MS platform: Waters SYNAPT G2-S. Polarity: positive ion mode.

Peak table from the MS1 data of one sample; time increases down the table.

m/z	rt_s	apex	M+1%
150.128	762	5.1e2	-
189.052	762	4.2e2	-
226.159	762	3.7e2	-
299.146	762	3.5e2	-
126.087	762	2.9e2	-
377.209	762	2.9e2	-
232.170	762	2.5e2	-
178.099	762	1.9e2	-
658.789	762	1.8e2	-
135.004	767	7.2e2	-
175.133	767	5.8e2	-
350.265	767	4.1e2	-
420.891	767	3.9e2	-
249.146	767	2.9e2	-
327.229	767	2.4e2	-
228.233	767	2.1e2	-
187.127	770	1.3e3	-
337.105	770	8.7e2	-
194.131	770	4.7e2	-
304.301	770	4.3e2	-
221.164	770	2.9e2	-
172.112	770	2.9e2	-
191.119	770	2.8e2	-
369.297	770	2.5e2	-
400.217	770	2.5e2	-
705.527	770	2.4e2	-
333.334	770	2.3e2	-
152.022	770	2.3e2	-
136.077	770	2.2e2	-
379.912	770	1.9e2	-
430.389	774	4.3e2	-
166.109	774	3.5e2	-
272.156	774	2.8e2	-
256.263	774	2.3e2	-
136.113	778	1.1e3	-
108.082	778	5.7e2	-
177.113	778	5.4e2	-
114.092	778	3.8e2	-
190.108	778	3.7e2	-
191.128	778	3.3e2	-
